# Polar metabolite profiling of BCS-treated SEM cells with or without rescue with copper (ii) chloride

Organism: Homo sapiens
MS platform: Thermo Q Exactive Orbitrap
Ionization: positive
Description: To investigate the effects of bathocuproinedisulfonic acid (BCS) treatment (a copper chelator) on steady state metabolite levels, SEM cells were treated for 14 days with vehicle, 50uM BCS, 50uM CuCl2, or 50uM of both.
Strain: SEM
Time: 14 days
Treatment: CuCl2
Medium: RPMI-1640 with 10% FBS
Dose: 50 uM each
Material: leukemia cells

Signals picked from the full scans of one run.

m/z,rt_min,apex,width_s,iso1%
216.979,0.23,1.4e5,50,-
184.002,0.23,8.3e4,76,-
207.017,0.25,6.3e5,79,-
169.002,0.25,1.2e5,51,-
193.002,0.27,6.6e5,71,7
139.988,0.27,2.6e5,63,-
156.991,0.27,2.0e5,77,-
180.982,0.27,9.8e4,56,-
181.014,0.27,7.6e4,43,-
167.986,0.27,6.8e4,49,-
130.164,0.27,6.1e4,29,-
165.991,0.30,1.4e5,63,-
158.986,0.30,7.7e4,82,-
178.986,0.32,2.2e5,80,-
115.964,0.32,9.7e4,54,-
214.984,0.34,2.9e5,77,-
209.013,0.34,2.5e5,57,-
141.983,0.36,9.7e4,73,-
130.164,0.43,6.0e4,18,-
208.934,0.46,8.0e4,77,-
200.968,0.53,1.2e5,85,-
171.102,0.55,6.0e4,43,-
339.310,0.76,8.4e4,52,-
210.196,0.92,7.2e4,47,-
400.886,1.19,6.1e4,80,-
199.217,1.22,8.9e4,36,-
146.980,1.24,2.3e5,71,-
343.145,1.42,6.3e4,18,-
182.190,1.45,1.8e5,50,-
211.180,1.60,2.4e5,49,-
367.004,1.70,1.3e5,7,-
385.272,1.73,5.2e5,7,26
884.538,1.73,4.9e5,7,-
885.541,1.73,4.7e5,7,50
280.263,1.73,3.0e5,6,-
909.542,1.73,1.9e5,6,-
395.366,1.75,3.9e5,7,-
928.587,1.75,3.9e5,7,50
339.288,1.75,3.9e5,9,-
653.547,1.75,2.7e5,7,-
341.304,1.75,1.3e5,6,-
814.555,1.78,8.0e5,7,55
603.534,1.78,6.1e5,9,-
812.539,1.78,5.9e5,9,45
691.307,1.78,5.8e5,7,-
625.515,1.78,5.5e5,7,-
930.603,1.78,4.9e5,7,60
612.551,1.78,4.7e5,10,-
869.365,1.78,4.1e5,6,-
429.288,1.78,4.1e5,7,-
397.345,1.78,3.5e5,7,-
684.549,1.78,3.4e5,6,-
686.566,1.78,3.2e5,7,-
87.839,1.78,3.0e5,6,-
100.509,1.78,2.5e5,6,-
864.564,1.78,2.4e5,6,-
443.304,1.78,2.0e5,6,-
655.563,1.78,1.5e5,6,-
610.179,1.80,7.8e5,7,-
84.284,1.80,6.5e5,9,-
520.508,1.80,6.0e5,7,-
611.180,1.80,5.9e5,9,46
638.568,1.80,5.6e5,7,-
774.537,1.80,5.2e5,9,46
732.336,1.80,4.9e5,7,-
84.507,1.80,4.6e5,10,-
313.273,1.80,4.3e5,12,-
672.270,1.80,3.9e5,7,-
518.368,1.80,3.9e5,6,-
692.289,1.80,3.2e5,6,-
818.565,1.80,2.9e5,9,-
637.302,1.80,2.8e5,6,-
536.165,1.80,2.8e5,9,-
462.966,1.82,7.5e5,10,-
438.970,1.82,5.7e5,10,-
87.175,1.82,5.6e5,7,-
449.336,1.82,5.0e5,6,-
778.530,1.82,4.4e5,9,-
864.632,1.82,4.2e5,19,-
89.953,1.82,4.2e5,6,-
190.050,1.82,3.8e5,9,-
879.568,1.82,3.6e5,7,-
85.394,1.82,3.2e5,9,-
758.214,1.85,7.5e5,12,58
466.174,1.85,7.4e5,10,-
378.967,1.85,7.1e5,12,-
820.579,1.85,6.8e5,9,48
754.530,1.85,6.7e5,9,-
740.519,1.85,6.4e5,10,-
92.732,1.85,5.9e5,12,-
702.536,1.85,5.6e5,9,-
742.533,1.85,5.5e5,15,49
92.508,1.85,5.4e5,10,-
90.177,1.85,5.2e5,7,-
822.594,1.85,4.9e5,13,66
764.551,1.85,4.9e5,10,-
81.393,1.85,4.6e5,15,-
824.609,1.85,4.5e5,12,71
90.290,1.85,4.4e5,12,-
87.509,1.85,4.3e5,15,-
82.951,1.85,4.3e5,7,-
86.951,1.85,4.2e5,10,-
738.539,1.85,3.8e5,10,-
92.844,1.85,3.3e5,9,-
92.620,1.85,2.9e5,7,-
728.552,1.85,2.9e5,7,-
88.288,1.85,2.7e5,7,-
86.066,1.85,2.2e5,9,-
662.568,1.85,2.0e5,7,-
87.397,1.87,7.9e5,15,-
295.226,1.87,7.3e5,13,-
842.653,1.87,7.0e5,16,58
730.569,1.87,6.3e5,16,-
716.517,1.87,5.1e5,12,-
731.572,1.87,4.9e5,10,-
742.570,1.87,4.9e5,15,-
502.040,1.87,4.4e5,12,-
125.000,1.87,4.3e5,18,-
297.241,1.87,4.2e5,9,-
449.148,1.87,4.0e5,7,-
84.731,1.87,3.8e5,13,-
392.253,1.87,3.7e5,6,-
826.625,1.87,3.6e5,12,-
728.518,1.87,3.6e5,7,-
81.618,1.87,3.5e5,10,-
82.955,1.87,3.0e5,10,-
92.956,1.87,2.7e5,9,-
89.729,1.87,2.6e5,6,-
692.519,1.87,2.6e5,6,-
149.052,1.90,7.2e5,12,-
352.320,1.90,7.2e5,13,-
295.189,1.90,5.6e5,13,-
415.210,1.90,4.3e5,7,-
159.065,1.90,3.9e5,15,-
676.447,1.90,3.8e5,7,-
247.226,1.90,3.3e5,6,-
87.846,1.90,2.5e5,9,-
756.578,1.90,2.4e5,7,-
275.112,1.92,7.7e5,10,-
549.978,1.92,7.4e5,13,-
463.363,1.92,7.3e5,12,-
209.117,1.92,6.4e5,7,-
650.435,1.92,6.1e5,7,-
337.236,1.92,5.3e5,10,-
421.316,1.92,5.2e5,9,-
294.226,1.92,5.0e5,7,-
284.221,1.92,4.9e5,10,-
306.125,1.92,4.9e5,10,-
277.215,1.92,4.7e5,15,-
424.026,1.92,4.6e5,6,-
554.285,1.92,4.5e5,7,-
664.524,1.92,4.4e5,12,-
267.195,1.92,4.2e5,13,-
279.231,1.92,4.1e5,10,-
336.252,1.92,3.7e5,10,-
282.206,1.92,3.6e5,9,-
305.247,1.92,3.6e5,13,-
432.236,1.92,3.5e5,7,-
193.122,1.92,3.1e5,16,-
294.205,1.92,2.8e5,13,-
477.379,1.95,6.7e5,12,-
387.192,1.95,6.6e5,9,-
233.153,1.95,6.4e5,10,-
345.204,1.95,6.2e5,10,-
249.185,1.95,5.5e5,12,-
281.174,1.95,5.3e5,12,-
221.117,1.95,5.2e5,12,-
293.174,1.95,5.2e5,19,-
331.001,1.95,4.9e5,15,-
293.211,1.95,4.9e5,15,-
255.123,1.95,4.2e5,13,-
366.226,1.95,3.7e5,10,-
717.585,1.95,3.2e5,16,-
339.215,1.95,3.1e5,10,-
551.975,1.95,3.0e5,7,-
237.185,1.95,2.9e5,13,-
473.263,1.95,2.8e5,7,-
135.117,1.95,2.3e5,10,-
263.164,1.97,7.9e5,12,-
307.226,1.97,7.3e5,10,-
78.174,1.97,7.3e5,15,-
247.169,1.97,6.7e5,9,-
207.174,1.97,6.3e5,10,-
219.101,1.97,5.9e5,18,-
368.242,1.97,5.6e5,12,-
278.094,1.97,5.4e5,9,-
291.195,1.97,5.4e5,16,-
731.601,1.97,5.4e5,19,-
293.195,1.97,5.1e5,6,-
321.205,1.97,4.6e5,18,-
275.200,1.97,4.5e5,15,-
309.205,1.97,4.1e5,30,-
311.221,1.97,3.9e5,10,-
218.138,1.97,3.7e5,7,-
211.133,1.97,3.6e5,16,-
256.227,1.97,3.0e5,10,-
78.285,1.97,3.0e5,16,-
251.164,1.97,3.0e5,15,-
338.268,1.97,2.9e5,10,-
123.117,1.97,2.9e5,24,-
239.164,1.97,2.8e5,10,-
325.200,1.97,2.7e5,13,-
313.237,1.97,2.7e5,12,-
291.231,1.97,2.6e5,7,-
329.174,1.97,2.5e5,13,-
353.231,1.97,2.4e5,13,-
213.148,1.97,2.4e5,13,-
384.294,1.99,6.9e5,9,-
209.060,1.99,6.5e5,9,-
255.159,1.99,6.4e5,12,-
501.114,1.99,5.7e5,13,-
313.179,1.99,5.1e5,18,-
258.148,1.99,4.8e5,9,-
352.247,1.99,4.8e5,16,-
219.174,1.99,4.6e5,9,-
323.220,1.99,4.2e5,10,-
101.060,1.99,4.1e5,18,-
128.143,1.99,3.5e5,107,-
289.216,1.99,3.5e5,13,-
119.085,1.99,3.2e5,15,-
137.096,1.99,3.0e5,15,-
115.075,1.99,2.9e5,19,-
377.165,1.99,2.9e5,30,-
285.221,1.99,2.6e5,13,-
179.107,1.99,2.5e5,16,-
305.210,2.02,6.6e5,13,-
193.159,2.02,6.2e5,19,-
326.252,2.02,5.6e5,6,-
303.194,2.02,4.8e5,18,-
269.138,2.02,4.8e5,7,-
330.053,2.02,4.3e5,7,-
349.200,2.02,4.2e5,18,-
351.215,2.02,4.1e5,18,-
181.122,2.02,3.9e5,13,-
235.154,2.02,3.9e5,9,-
487.098,2.02,3.8e5,9,-
195.138,2.02,3.7e5,25,-
285.184,2.02,3.6e5,15,-
139.112,2.02,3.4e5,22,-
289.179,2.02,3.2e5,15,-
225.148,2.02,3.1e5,12,-
570.231,2.02,3.1e5,7,-
133.101,2.02,2.8e5,18,-
141.091,2.02,2.7e5,22,-
125.096,2.02,2.6e5,12,-
221.153,2.02,2.5e5,13,-
211.169,2.04,7.7e5,10,-
123.080,2.04,7.5e5,22,-
192.138,2.04,7.3e5,10,-
214.180,2.04,7.3e5,12,-
153.091,2.04,6.1e5,12,-
689.552,2.04,5.8e5,13,-
286.248,2.04,5.7e5,6,-
330.336,2.04,5.5e5,15,-
167.107,2.04,5.4e5,10,-
277.179,2.04,5.0e5,22,-
175.148,2.04,4.8e5,10,-
588.242,2.04,4.7e5,9,-
178.123,2.04,4.6e5,108,-
574.262,2.04,4.5e5,7,-
482.323,2.04,4.5e5,9,-
173.081,2.04,3.8e5,9,-
319.189,2.04,3.7e5,16,-
302.210,2.04,3.3e5,7,-
185.117,2.04,3.3e5,7,-
811.660,2.04,3.3e5,16,-
317.174,2.04,3.2e5,7,-
272.222,2.04,3.2e5,12,-
191.143,2.04,3.1e5,12,-
221.138,2.04,3.1e5,9,-
347.184,2.04,2.9e5,27,-
508.375,2.04,2.8e5,13,-
397.163,2.04,2.8e5,10,-
297.134,2.04,2.8e5,104,-
329.137,2.04,2.7e5,12,-
274.144,2.04,2.6e5,7,-
169.086,2.07,7.8e5,13,-
113.060,2.07,6.7e5,12,-
207.159,2.07,6.0e5,6,-
295.210,2.07,5.1e5,7,-
114.037,2.07,5.1e5,7,-
287.200,2.07,4.3e5,16,-
373.060,2.07,4.2e5,6,-
259.169,2.07,3.6e5,16,-
234.133,2.07,3.6e5,6,-
254.211,2.07,3.5e5,7,-
171.102,2.07,3.2e5,12,-
787.659,2.07,2.8e5,13,-
242.174,2.07,2.6e5,9,-
151.112,2.07,2.5e5,25,-
228.123,2.09,6.4e5,7,-
510.391,2.09,5.5e5,9,-
241.170,2.09,5.0e5,9,-
331.153,2.09,5.0e5,12,-
252.060,2.09,4.1e5,6,-
283.165,2.09,3.2e5,9,-
572.247,2.09,2.4e5,7,-
652.408,2.09,2.1e5,6,-
109.101,2.09,1.7e5,19,-
220.133,2.12,7.0e5,9,-
564.356,2.12,6.8e5,7,-
275.164,2.12,6.3e5,12,-
473.082,2.12,5.6e5,15,-
348.273,2.12,4.3e5,6,-
815.690,2.12,4.3e5,25,-
608.387,2.12,4.2e5,13,-
318.205,2.12,3.5e5,7,-
200.164,2.12,3.4e5,13,-
537.212,2.12,3.1e5,12,-
139.075,2.12,2.7e5,19,-
169.122,2.12,2.2e5,13,-
177.127,2.12,1.8e5,13,-
380.035,2.14,4.6e5,6,-
155.107,2.14,3.7e5,27,-
230.117,2.14,3.6e5,7,-
482.359,2.14,3.3e5,7,-
227.164,2.14,3.0e5,12,-
207.138,2.14,2.8e5,15,-
433.195,2.14,2.6e5,9,-
189.091,2.14,2.6e5,12,-
191.128,2.14,2.6e5,7,-
175.075,2.14,2.6e5,15,-
497.180,2.14,2.4e5,6,-
199.169,2.14,1.9e5,13,-
974.742,2.14,1.7e5,10,-
357.132,2.17,7.9e5,13,23
395.994,2.17,5.6e5,9,-
309.126,2.17,4.9e5,9,-
163.148,2.17,3.7e5,6,-
181.159,2.17,2.8e5,7,-
266.172,2.17,2.7e5,6,-
168.138,2.17,2.3e5,21,-
373.127,2.17,2.3e5,16,-
239.175,2.17,1.8e5,13,-
240.143,2.17,1.8e5,18,-
375.142,2.19,7.7e5,12,-
183.101,2.19,6.0e5,10,-
180.175,2.19,5.3e5,9,-
359.148,2.19,4.6e5,19,-
413.020,2.19,4.3e5,9,-
149.117,2.19,3.9e5,7,-
208.170,2.19,3.2e5,16,-
297.184,2.19,3.0e5,22,-
249.148,2.19,2.0e5,13,-
461.206,2.19,1.4e5,120,-
299.075,2.22,7.8e5,9,-
126.055,2.22,5.8e5,6,-
210.170,2.22,5.3e5,6,-
274.274,2.22,5.0e5,10,-
590.258,2.22,4.9e5,12,38
158.081,2.22,4.4e5,7,-
221.165,2.22,4.1e5,10,-
184.052,2.22,3.9e5,9,-
238.044,2.22,3.7e5,7,-
279.170,2.22,3.6e5,10,-
269.185,2.22,3.5e5,6,-
346.156,2.22,3.5e5,9,-
196.118,2.22,3.0e5,6,-
391.137,2.22,3.0e5,10,-
345.132,2.22,2.7e5,15,-
329.101,2.22,2.6e5,9,-
432.309,2.22,2.4e5,6,-
327.982,2.22,2.1e5,6,-
499.099,2.22,2.1e5,6,-
450.320,2.22,2.0e5,7,-
595.213,2.22,1.9e5,7,-
151.075,2.22,1.6e5,15,-
352.320,2.22,1.6e5,103,-
166.123,2.22,1.5e5,7,-
517.120,2.24,7.4e5,9,29
341.137,2.24,5.0e5,27,-
270.103,2.24,4.6e5,116,-
223.154,2.24,4.3e5,6,-
343.294,2.24,4.2e5,7,-
179.091,2.24,3.3e5,6,-
165.102,2.24,3.2e5,9,-
247.088,2.24,3.1e5,22,-
239.055,2.24,2.6e5,9,-
205.086,2.24,2.5e5,31,-
208.112,2.24,2.4e5,7,-
300.289,2.24,2.3e5,6,-
154.123,2.24,2.0e5,13,-
838.554,2.24,1.7e5,7,-
266.222,2.27,6.1e5,9,-
208.133,2.27,6.0e5,7,-
327.200,2.27,5.4e5,6,-
152.128,2.27,5.2e5,7,-
257.065,2.27,4.4e5,9,-
347.111,2.27,3.7e5,10,-
73.065,2.27,3.0e5,12,-
156.138,2.27,2.7e5,15,-
167.118,2.27,1.8e5,7,-
161.060,2.27,1.8e5,12,-
217.086,2.27,1.7e5,9,-
230.175,2.29,7.6e5,7,-
534.233,2.29,6.7e5,9,-
516.008,2.29,6.1e5,9,-
249.134,2.29,4.5e5,10,-
481.184,2.29,4.3e5,13,-
319.116,2.29,4.1e5,7,-
